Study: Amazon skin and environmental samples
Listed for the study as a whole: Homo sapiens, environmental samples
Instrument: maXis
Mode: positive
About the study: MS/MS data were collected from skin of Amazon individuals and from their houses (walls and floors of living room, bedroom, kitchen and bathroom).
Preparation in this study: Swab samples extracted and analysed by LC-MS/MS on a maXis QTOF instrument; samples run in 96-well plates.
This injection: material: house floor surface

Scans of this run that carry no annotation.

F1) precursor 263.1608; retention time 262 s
<pre>
263.1601 : 999
109.0282 : 254
229.2074 : 201
246.2321 : 194
202.0987 : 177
151.1101 : 169
209.1456 : 169
152.1456 : 167
186.1309 : 165
187.0543 : 157
</pre>

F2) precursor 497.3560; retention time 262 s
<pre>
497.3577 : 999
479.3444 : 195
461.3411 : 108
379.2626 : 90
462.3370 : 90
482.3448 : 84
361.2478 : 82
191.1530 : 76
284.2150 : 70
395.2502 : 69
</pre>

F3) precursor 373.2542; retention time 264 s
<pre>
373.2561 : 999
371.2365 : 158
340.1244 : 97
155.1123 : 94
355.2106 : 89
101.0271 : 81
267.1591 : 80
179.1362 : 79
295.2187 : 76
149.1344 : 74
</pre>

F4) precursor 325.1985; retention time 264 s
<pre>
325.1954 : 999
251.1074 : 983
309.1490 : 770
307.1884 : 718
267.1002 : 682
137.0970 : 618
307.2472 : 602
289.1732 : 521
323.1255 : 501
293.2185 : 490
</pre>

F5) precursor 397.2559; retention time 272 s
<pre>
397.2556 : 999
395.2352 : 138
205.1285 : 121
196.1400 : 106
299.1587 : 91
345.2066 : 85
377.2888 : 78
395.3027 : 69
153.0885 : 66
227.1291 : 65
</pre>

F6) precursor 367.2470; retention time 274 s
<pre>
367.2466 : 999
253.1422 : 278
275.1994 : 246
293.2094 : 237
177.1238 : 223
151.1104 : 202
133.0998 : 195
349.2538 : 192
295.2212 : 185
365.1841 : 170
</pre>

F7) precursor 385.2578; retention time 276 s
<pre>
367.2459 : 999
293.2105 : 730
155.1027 : 486
183.1027 : 414
368.2415 : 345
165.0851 : 330
385.2628 : 271
139.1117 : 234
163.1113 : 232
97.0998 : 224
</pre>

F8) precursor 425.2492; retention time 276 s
<pre>
425.2508 : 999
423.2326 : 89
423.2963 : 77
107.0493 : 75
407.2606 : 64
407.2441 : 63
321.1584 : 59
423.1868 : 59
124.1162 : 55
355.3268 : 55
</pre>

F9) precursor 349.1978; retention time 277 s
<pre>
349.1971 : 999
173.1195 : 177
213.1447 : 143
107.0470 : 133
155.1407 : 132
347.1906 : 132
277.2142 : 128
267.1868 : 119
213.1754 : 116
195.1529 : 114
</pre>

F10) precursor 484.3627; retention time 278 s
<pre>
484.3615 : 999
482.3520 : 230
284.2212 : 208
482.2597 : 165
172.1315 : 145
295.2278 : 141
464.3447 : 122
356.2451 : 112
296.2295 : 94
282.2409 : 93
</pre>

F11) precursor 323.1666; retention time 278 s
<pre>
176.0809 : 999
321.3011 : 689
107.0500 : 604
307.1896 : 598
135.0802 : 523
321.1693 : 518
305.2304 : 497
305.1705 : 449
157.1019 : 438
163.1139 : 433
</pre>

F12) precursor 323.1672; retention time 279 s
<pre>
323.1679 : 999
176.0853 : 348
201.0908 : 232
151.0720 : 221
225.1560 : 217
281.1219 : 208
289.1265 : 206
133.0678 : 204
219.1056 : 187
155.1404 : 185
</pre>

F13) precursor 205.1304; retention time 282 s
<pre>
205.1293 : 999
194.1037 : 440
193.1000 : 344
185.0999 : 311
145.0669 : 251
178.1215 : 234
202.1044 : 208
176.0893 : 183
195.1102 : 170
160.0788 : 163
</pre>

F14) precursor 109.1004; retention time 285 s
<pre>
109.1011 : 999
98.5126 : 183
89.5061 : 105
87.0016 : 69
</pre>

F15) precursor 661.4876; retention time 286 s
<pre>
173.1170 : 999
155.1065 : 712
295.2264 : 281
195.1376 : 201
293.2092 : 195
213.1491 : 193
211.1306 : 184
157.1217 : 184
311.2209 : 140
313.2381 : 128
</pre>

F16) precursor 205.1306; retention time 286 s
<pre>
205.1303 : 999
203.1108 : 428
202.1025 : 335
194.1058 : 322
185.1016 : 289
109.0993 : 264
202.0735 : 191
179.1083 : 189
141.0895 : 186
171.0878 : 186
</pre>

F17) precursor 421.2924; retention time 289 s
<pre>
421.2912 : 999
403.2734 : 150
419.2602 : 150
368.2539 : 82
233.1251 : 76
333.1737 : 73
270.1789 : 65
346.7494 : 65
385.2630 : 61
133.0685 : 60
</pre>

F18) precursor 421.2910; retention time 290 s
<pre>
421.2934 : 999
403.2800 : 123
419.2358 : 121
293.2160 : 114
419.2729 : 98
369.2617 : 78
385.2591 : 75
404.2825 : 75
288.1570 : 64
401.2426 : 58
</pre>

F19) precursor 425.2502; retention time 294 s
<pre>
425.2470 : 999
292.2274 : 90
423.2314 : 75
407.2861 : 67
408.2709 : 65
370.2597 : 61
406.2580 : 60
236.1182 : 51
278.2174 : 51
346.7452 : 49
</pre>

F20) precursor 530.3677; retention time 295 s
<pre>
530.3692 : 999
130.1214 : 628
293.2109 : 351
154.1220 : 153
282.2429 : 119
310.2361 : 114
139.1100 : 109
528.3472 : 101
512.3626 : 100
95.0843 : 91
</pre>

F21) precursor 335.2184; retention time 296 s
<pre>
335.2176 : 999
317.2044 : 248
109.1014 : 155
333.2022 : 146
89.0583 : 119
119.0851 : 119
333.1684 : 106
333.2466 : 98
159.1193 : 96
316.9717 : 90
</pre>

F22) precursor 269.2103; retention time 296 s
<pre>
269.2088 : 999
251.2009 : 722
251.1654 : 665
233.1846 : 513
121.0988 : 456
205.1999 : 412
163.1502 : 402
93.0683 : 338
203.1088 : 331
95.0850 : 283
</pre>

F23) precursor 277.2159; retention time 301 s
<pre>
277.2140 : 999
95.0845 : 229
107.0478 : 194
93.0700 : 185
127.0716 : 169
133.0984 : 164
123.1151 : 156
131.0462 : 135
141.0980 : 130
165.1746 : 126
</pre>

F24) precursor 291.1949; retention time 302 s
<pre>
273.1808 : 999
291.1915 : 958
151.0976 : 688
275.2029 : 647
99.0790 : 500
177.1353 : 500
167.1068 : 479
211.0748 : 479
253.2254 : 449
177.0921 : 443
</pre>

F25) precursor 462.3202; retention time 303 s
<pre>
290.2104 : 999
462.3229 : 504
170.1161 : 223
172.1343 : 218
291.2143 : 217
272.2015 : 200
443.2621 : 155
426.3072 : 143
446.3225 : 138
460.2695 : 133
</pre>

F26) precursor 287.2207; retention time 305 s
<pre>
251.1952 : 999
240.2338 : 771
109.1014 : 718
143.0744 : 464
252.2067 : 464
121.0996 : 457
177.1290 : 450
236.0784 : 450
94.0674 : 444
95.0825 : 438
</pre>

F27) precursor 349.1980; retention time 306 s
<pre>
349.1956 : 999
309.1446 : 155
347.1773 : 99
287.2032 : 84
163.0683 : 78
295.2223 : 71
313.2367 : 67
301.1417 : 65
93.0694 : 64
193.1300 : 63
</pre>

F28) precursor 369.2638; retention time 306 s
<pre>
353.2298 : 999
229.1420 : 762
95.0850 : 695
351.2505 : 695
277.2104 : 489
278.2105 : 489
121.0986 : 458
173.1144 : 426
309.1407 : 399
175.1528 : 363
</pre>

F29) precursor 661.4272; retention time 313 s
<pre>
351.2138 : 999
352.2152 : 160
333.2012 : 138
349.1966 : 74
335.2181 : 56
353.2242 : 54
293.2104 : 39
659.3806 : 36
337.2342 : 31
</pre>

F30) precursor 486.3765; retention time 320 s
<pre>
486.3752 : 999
330.2660 : 388
130.1202 : 313
484.3671 : 243
484.3331 : 200
316.2035 : 168
186.1169 : 162
221.0872 : 159
308.2265 : 159
95.0851 : 151
</pre>

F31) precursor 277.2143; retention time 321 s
<pre>
277.2160 : 999
95.0848 : 214
259.2059 : 210
149.0253 : 209
127.1117 : 190
125.0957 : 186
137.0922 : 173
119.0847 : 171
133.1025 : 160
81.0658 : 154
</pre>

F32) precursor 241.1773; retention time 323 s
<pre>
241.1799 : 999
105.0692 : 164
111.0495 : 159
223.1260 : 142
99.0486 : 131
205.1610 : 126
119.0817 : 99
111.0810 : 98
229.1139 : 96
178.1146 : 93
</pre>

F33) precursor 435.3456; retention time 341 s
<pre>
295.2304 : 999
389.3361 : 975
435.3500 : 935
277.2168 : 853
417.3366 : 731
107.0845 : 560
399.3274 : 550
433.3204 : 537
149.1290 : 496
418.3439 : 462
</pre>

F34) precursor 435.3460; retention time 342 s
<pre>
277.2135 : 999
435.3440 : 958
177.1167 : 654
390.3542 : 631
149.1379 : 608
141.0979 : 573
291.2120 : 573
273.2194 : 567
428.1672 : 561
433.3216 : 561
</pre>

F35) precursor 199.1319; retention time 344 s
<pre>
199.1314 : 999
107.0880 : 243
153.1277 : 219
138.0935 : 176
143.0836 : 176
181.1251 : 167
182.0896 : 165
100.0720 : 147
125.0579 : 144
156.0916 : 139
</pre>

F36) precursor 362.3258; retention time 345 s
<pre>
362.3228 : 999
326.3092 : 252
104.0734 : 216
105.0651 : 185
327.3119 : 179
147.0875 : 136
341.2471 : 131
344.3152 : 131
123.0857 : 126
155.1048 : 122
</pre>

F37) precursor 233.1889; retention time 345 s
<pre>
233.1892 : 999
217.1552 : 222
172.0939 : 160
85.0946 : 112
121.0663 : 103
157.0993 : 91
87.0386 : 86
229.0807 : 80
146.1006 : 77
113.0550 : 73
</pre>

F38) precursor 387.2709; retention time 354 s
<pre>
387.2678 : 999
385.2130 : 200
204.0987 : 130
165.0901 : 128
352.2418 : 122
353.2673 : 114
251.2013 : 94
385.2980 : 94
109.1008 : 91
378.2179 : 87
</pre>

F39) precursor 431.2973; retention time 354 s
<pre>
431.3002 : 999
429.3188 : 165
151.1105 : 161
387.1478 : 126
189.1591 : 118
405.1631 : 107
308.2195 : 98
277.2170 : 97
293.2129 : 93
413.2917 : 81
</pre>

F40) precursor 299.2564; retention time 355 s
<pre>
123.1143 : 999
299.2552 : 904
239.2392 : 897
281.2140 : 890
121.0987 : 863
109.1039 : 856
97.0975 : 822
93.0717 : 686
283.1741 : 632
257.2496 : 611
</pre>

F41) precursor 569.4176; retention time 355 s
<pre>
569.4171 : 999
277.2139 : 616
293.2108 : 395
201.1259 : 315
199.1689 : 285
373.2724 : 123
145.0956 : 118
200.1695 : 112
357.2412 : 93
499.3357 : 88
</pre>

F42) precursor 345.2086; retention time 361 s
<pre>
345.2088 : 999
327.1950 : 935
328.1950 : 764
95.0903 : 754
91.0509 : 710
263.2385 : 480
159.1219 : 431
175.1476 : 397
142.0963 : 382
149.1370 : 382
</pre>

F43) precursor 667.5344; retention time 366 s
<pre>
145.1218 : 999
665.4574 : 349
667.5364 : 162
277.2195 : 127
432.3143 : 103
357.2061 : 97
213.0915 : 96
398.2137 : 96
650.4025 : 95
289.2392 : 94
</pre>

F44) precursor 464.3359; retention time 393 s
<pre>
464.3358 : 999
293.2182 : 158
429.3375 : 127
339.1402 : 122
275.1985 : 119
250.1814 : 113
125.0948 : 108
285.1876 : 104
447.3575 : 99
163.1431 : 98
</pre>

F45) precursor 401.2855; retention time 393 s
<pre>
401.2872 : 999
399.3036 : 135
399.2485 : 99
299.1630 : 90
381.3106 : 69
203.1512 : 55
189.1618 : 52
199.0732 : 49
168.1362 : 48
150.1194 : 46
</pre>

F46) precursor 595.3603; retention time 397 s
<pre>
317.2093 : 999
319.2229 : 474
301.1393 : 359
318.2104 : 264
593.3587 : 115
302.1436 : 72
317.1186 : 46
320.2263 : 39
415.3642 : 39
175.1526 : 38
</pre>

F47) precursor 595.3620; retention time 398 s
<pre>
317.2083 : 999
319.2236 : 550
301.1414 : 394
318.2121 : 141
320.2280 : 116
302.1454 : 106
593.3702 : 60
574.4357 : 59
279.2218 : 58
89.0609 : 42
</pre>

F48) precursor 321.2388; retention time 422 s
<pre>
321.2396 : 999
305.2461 : 194
97.0642 : 107
119.0753 : 99
109.1035 : 98
133.0958 : 95
238.1049 : 94
105.0713 : 91
278.1974 : 91
221.1261 : 89
</pre>

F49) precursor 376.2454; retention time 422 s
<pre>
376.2465 : 999
195.1253 : 122
316.2183 : 99
143.0838 : 84
109.1040 : 79
215.1422 : 67
151.1198 : 64
166.1340 : 64
316.1759 : 64
89.0571 : 62
</pre>

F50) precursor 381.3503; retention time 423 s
<pre>
381.3537 : 999
363.3062 : 201
145.1015 : 166
159.1142 : 141
133.0988 : 135
137.1295 : 135
89.0614 : 130
341.2164 : 122
141.1609 : 119
163.1463 : 118
</pre>

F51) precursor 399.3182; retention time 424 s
<pre>
191.1782 : 999
95.0840 : 883
189.1638 : 777
175.1458 : 766
192.1818 : 713
195.1367 : 676
97.1021 : 661
174.1387 : 639
107.0852 : 634
209.1518 : 629
</pre>

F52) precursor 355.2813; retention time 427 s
<pre>
355.2819 : 999
319.2560 : 192
317.2832 : 151
200.2380 : 141
337.2763 : 140
338.3010 : 124
95.0827 : 95
182.1243 : 87
193.1683 : 87
259.1756 : 87
</pre>

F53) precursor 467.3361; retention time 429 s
<pre>
295.2269 : 999
277.2178 : 585
296.2274 : 337
465.3381 : 232
464.3324 : 212
155.1082 : 202
431.3207 : 190
249.2203 : 170
109.1012 : 156
467.3400 : 155
</pre>

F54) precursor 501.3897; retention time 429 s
<pre>
501.3881 : 999
499.3714 : 366
259.1160 : 70
293.2116 : 68
195.1353 : 57
267.1124 : 56
143.1196 : 53
246.1542 : 53
295.2191 : 53
459.3080 : 52
</pre>

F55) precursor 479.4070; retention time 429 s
<pre>
461.3304 : 999
135.1141 : 947
443.3864 : 942
477.3229 : 942
147.1157 : 938
191.1818 : 658
459.3401 : 611
149.1300 : 606
203.1795 : 568
425.3803 : 549
</pre>

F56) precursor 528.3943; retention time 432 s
<pre>
528.3947 : 999
525.3580 : 190
525.8446 : 122
133.0873 : 101
327.1958 : 97
526.8451 : 92
487.3605 : 91
413.2724 : 90
175.0964 : 83
509.3238 : 76
</pre>

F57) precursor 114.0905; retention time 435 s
<pre>
114.0900 : 999
104.0082 : 115
</pre>

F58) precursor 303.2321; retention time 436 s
<pre>
303.2350 : 999
257.2272 : 402
301.2262 : 387
285.2199 : 343
201.1613 : 295
135.1195 : 277
243.0887 : 273
115.0743 : 254
136.1243 : 254
149.1313 : 251
</pre>

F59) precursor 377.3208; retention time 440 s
<pre>
377.3191 : 999
251.1849 : 455
195.1185 : 340
157.0979 : 304
237.1611 : 235
159.1210 : 215
211.1515 : 198
247.2345 : 191
199.1436 : 175
125.0871 : 162
</pre>

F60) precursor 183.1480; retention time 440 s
<pre>
156.1356 : 999
183.1481 : 584
85.0984 : 263
165.0854 : 244
165.1286 : 244
137.1306 : 222
167.0348 : 222
173.1145 : 215
146.0504 : 181
157.1426 : 181
</pre>

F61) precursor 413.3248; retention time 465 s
<pre>
413.3206 : 999
411.3639 : 212
217.1627 : 168
159.1158 : 160
411.3219 : 155
397.3419 : 114
394.3629 : 112
117.0629 : 107
191.1494 : 107
301.2579 : 107
</pre>

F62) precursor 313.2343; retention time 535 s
<pre>
313.2356 : 999
311.2176 : 100
159.0870 : 97
155.1072 : 75
201.1588 : 73
311.1800 : 73
272.1201 : 72
143.1078 : 67
283.2475 : 64
294.1784 : 63
</pre>

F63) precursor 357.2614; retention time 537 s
<pre>
357.2618 : 999
355.2838 : 188
89.0610 : 89
183.1543 : 49
223.1296 : 43
284.1116 : 43
141.0912 : 42
273.1510 : 41
150.1295 : 36
107.0720 : 34
</pre>

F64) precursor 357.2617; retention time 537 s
<pre>
357.2606 : 999
355.2814 : 288
107.0687 : 49
312.1699 : 48
227.1207 : 47
115.0938 : 45
211.0766 : 43
269.1375 : 42
341.1195 : 40
332.0742 : 37
</pre>

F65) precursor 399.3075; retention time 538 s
<pre>
399.3092 : 999
86.0622 : 59
397.2229 : 58
85.0270 : 55
254.0958 : 55
379.3564 : 55
129.0516 : 49
397.3075 : 46
331.1835 : 45
380.3018 : 45
</pre>

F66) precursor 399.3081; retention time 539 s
<pre>
399.3104 : 999
107.0926 : 63
186.1205 : 47
299.1644 : 39
397.3653 : 37
301.1656 : 35
292.0888 : 34
294.2128 : 34
172.1163 : 34
217.1889 : 34
</pre>

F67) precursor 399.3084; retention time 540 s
<pre>
399.3064 : 999
299.1599 : 105
300.1610 : 81
109.0991 : 66
133.0892 : 66
111.1127 : 63
98.9855 : 62
274.9975 : 61
397.3141 : 58
81.0704 : 57
</pre>

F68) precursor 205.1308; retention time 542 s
<pre>
205.1314 : 999
158.0629 : 280
151.0735 : 264
130.0891 : 260
163.9123 : 248
165.1146 : 240
178.1187 : 232
149.0181 : 228
159.1195 : 228
158.0804 : 224
</pre>

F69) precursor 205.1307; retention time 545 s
<pre>
205.1325 : 999
101.0580 : 272
106.0875 : 195
186.1067 : 157
124.0842 : 146
130.0846 : 144
163.0786 : 139
188.1272 : 136
163.0964 : 130
178.1158 : 130
</pre>

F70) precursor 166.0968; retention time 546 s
<pre>
166.0978 : 999
124.0846 : 362
148.0876 : 228
125.0823 : 125
86.0658 : 99
139.0603 : 96
137.0677 : 59
149.1321 : 57
125.1093 : 37
</pre>

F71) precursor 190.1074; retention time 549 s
<pre>
190.1095 : 999
87.0443 : 380
130.0820 : 262
110.0756 : 236
174.0785 : 186
88.0744 : 175
150.0636 : 175
173.0832 : 160
162.0976 : 152
123.0830 : 149
</pre>

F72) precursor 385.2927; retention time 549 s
<pre>
385.2913 : 999
383.2801 : 191
195.0949 : 170
187.1496 : 158
208.1751 : 143
269.2189 : 143
339.3636 : 139
168.0385 : 129
135.1151 : 127
125.1317 : 112
</pre>

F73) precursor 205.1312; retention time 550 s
<pre>
205.1326 : 999
101.0617 : 595
178.1208 : 250
175.1161 : 241
149.0628 : 208
164.0974 : 193
87.0406 : 161
178.0990 : 161
148.0877 : 152
130.0857 : 143
</pre>

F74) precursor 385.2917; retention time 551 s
<pre>
385.2912 : 999
383.2751 : 175
212.1205 : 165
101.0712 : 153
350.2639 : 144
383.6664 : 144
114.0679 : 134
252.1068 : 134
167.0401 : 127
233.0127 : 125
</pre>

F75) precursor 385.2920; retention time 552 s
<pre>
385.2937 : 999
219.1795 : 172
244.1278 : 162
175.1319 : 148
307.0414 : 140
383.1641 : 135
340.3376 : 130
383.4405 : 127
343.3811 : 125
338.3331 : 122
</pre>

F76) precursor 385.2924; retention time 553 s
<pre>
385.2918 : 999
383.3048 : 362
383.2714 : 250
195.1195 : 235
303.1586 : 223
367.2129 : 196
142.1222 : 187
219.0614 : 166
277.1603 : 163
291.2627 : 160
</pre>

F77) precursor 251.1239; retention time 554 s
<pre>
251.1209 : 999
224.9501 : 225
163.0859 : 221
164.1387 : 216
149.1320 : 212
194.0819 : 200
211.1050 : 200
153.1107 : 133
193.1031 : 133
142.1199 : 108
</pre>

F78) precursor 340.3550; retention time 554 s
<pre>
340.3562 : 999
111.1124 : 131
259.1277 : 129
113.0551 : 123
102.0915 : 119
303.2453 : 119
304.3089 : 103
114.0890 : 102
89.0758 : 100
338.3456 : 97
</pre>

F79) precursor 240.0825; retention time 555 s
<pre>
172.0967 : 999
198.2255 : 639
87.0422 : 587
240.0852 : 587
173.0908 : 561
158.0778 : 526
211.0993 : 517
142.1555 : 403
199.1138 : 394
177.1713 : 368
</pre>

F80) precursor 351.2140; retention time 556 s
<pre>
351.2139 : 999
335.2765 : 441
349.1928 : 343
113.1314 : 325
139.1543 : 250
177.1107 : 206
160.1242 : 197
333.3010 : 177
263.1245 : 171
249.1515 : 168
</pre>

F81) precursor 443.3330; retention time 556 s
<pre>
443.3315 : 999
441.3595 : 133
312.0889 : 118
405.4870 : 116
97.0996 : 113
441.1875 : 105
359.1828 : 100
400.3749 : 98
133.0868 : 92
202.1101 : 88
</pre>

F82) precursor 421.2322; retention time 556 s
<pre>
421.2364 : 999
321.1427 : 354
419.2780 : 330
221.0516 : 310
146.9769 : 306
217.0831 : 290
165.0879 : 278
187.1414 : 266
385.2296 : 254
403.3800 : 254
</pre>

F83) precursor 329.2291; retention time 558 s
<pre>
329.2283 : 999
235.1785 : 159
293.2209 : 138
127.0784 : 133
265.1504 : 129
141.1312 : 118
300.1207 : 114
327.1508 : 114
211.1834 : 112
311.0678 : 105
</pre>

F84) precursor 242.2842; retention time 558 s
<pre>
242.2824 : 999
142.1557 : 259
186.2206 : 226
183.1191 : 155
186.0958 : 155
161.0968 : 150
184.1510 : 137
110.0777 : 129
158.0805 : 129
226.1957 : 122
</pre>

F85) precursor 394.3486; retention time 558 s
<pre>
394.3446 : 999
379.3035 : 127
377.3234 : 116
268.1749 : 115
239.1403 : 113
323.2518 : 110
322.2472 : 106
378.3271 : 106
392.3865 : 104
177.1108 : 103
</pre>

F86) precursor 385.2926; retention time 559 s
<pre>
385.2920 : 999
254.0489 : 102
345.1779 : 81
383.3226 : 81
332.1176 : 80
249.1077 : 72
167.1378 : 70
261.1516 : 66
383.4276 : 61
107.9687 : 58
</pre>

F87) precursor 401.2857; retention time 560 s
<pre>
399.3090 : 999
401.2871 : 592
163.1387 : 74
381.3138 : 72
101.0951 : 64
155.0357 : 60
171.1400 : 55
136.0363 : 52
187.1195 : 48
171.9993 : 47
</pre>

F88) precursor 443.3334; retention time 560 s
<pre>
443.3339 : 999
205.1540 : 155
225.1114 : 155
243.1378 : 155
277.1209 : 145
399.2338 : 145
429.3595 : 145
89.0571 : 140
406.3558 : 133
378.2299 : 128
</pre>

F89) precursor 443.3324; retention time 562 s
<pre>
443.3317 : 999
441.1841 : 148
399.2454 : 142
394.2717 : 132
126.1030 : 124
296.0597 : 118
346.2936 : 108
391.2694 : 108
167.0373 : 105
158.9664 : 101
</pre>

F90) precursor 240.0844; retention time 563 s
<pre>
172.0949 : 999
240.0854 : 512
189.0720 : 320
198.1307 : 305
102.9749 : 290
121.0928 : 271
184.2158 : 271
173.1028 : 226
180.0731 : 217
223.1265 : 217
</pre>

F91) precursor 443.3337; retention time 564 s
<pre>
443.3343 : 999
441.3567 : 161
399.2338 : 92
399.3610 : 84
135.1150 : 79
268.1141 : 78
226.9467 : 77
245.1975 : 77
441.1928 : 77
319.2165 : 68
</pre>

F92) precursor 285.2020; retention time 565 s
<pre>
285.2036 : 999
135.1173 : 209
156.9974 : 197
225.1622 : 180
217.1416 : 177
269.1241 : 174
182.0874 : 165
244.8987 : 165
261.9003 : 165
165.1338 : 162
</pre>

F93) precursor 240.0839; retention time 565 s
<pre>
172.0979 : 999
240.0863 : 517
182.1196 : 266
138.1265 : 227
142.1533 : 219
186.2277 : 212
184.0915 : 208
143.1125 : 196
173.0988 : 184
158.0804 : 176
</pre>

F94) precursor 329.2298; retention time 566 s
<pre>
329.2322 : 999
238.1512 : 202
327.1758 : 202
102.0610 : 187
210.1244 : 187
282.8929 : 187
207.0493 : 180
111.0790 : 177
243.1659 : 174
327.2497 : 174
</pre>

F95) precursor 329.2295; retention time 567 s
<pre>
329.2317 : 999
127.1167 : 115
177.0581 : 113
311.2295 : 108
285.1214 : 104
294.1651 : 93
193.1562 : 90
257.1863 : 88
315.6856 : 85
184.9723 : 82
</pre>

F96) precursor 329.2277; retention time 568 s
<pre>
329.2292 : 999
327.2516 : 170
295.1856 : 132
211.1748 : 116
271.1241 : 103
205.0831 : 94
309.1738 : 94
313.1752 : 94
294.2193 : 91
149.1372 : 89
</pre>

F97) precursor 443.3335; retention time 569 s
<pre>
443.3351 : 999
441.3211 : 309
237.2379 : 195
261.1129 : 171
302.0353 : 166
192.0744 : 163
241.1365 : 163
336.2023 : 153
441.2183 : 153
404.2430 : 143
</pre>

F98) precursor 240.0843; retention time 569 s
<pre>
172.0958 : 999
240.0863 : 649
83.0876 : 256
90.9793 : 244
197.1301 : 220
173.1015 : 177
95.0865 : 161
158.0767 : 153
184.2158 : 126
</pre>

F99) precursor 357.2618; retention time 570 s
<pre>
357.2616 : 999
355.2811 : 425
355.1703 : 42
323.2397 : 40
190.1452 : 35
338.3303 : 32
200.1001 : 30
235.2061 : 30
247.2318 : 28
186.1149 : 27
</pre>

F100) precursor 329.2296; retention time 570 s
<pre>
329.2303 : 999
295.1921 : 190
117.0751 : 170
181.1178 : 163
296.1958 : 155
271.1242 : 153
205.0974 : 145
207.0981 : 141
223.1415 : 141
187.1144 : 136
</pre>
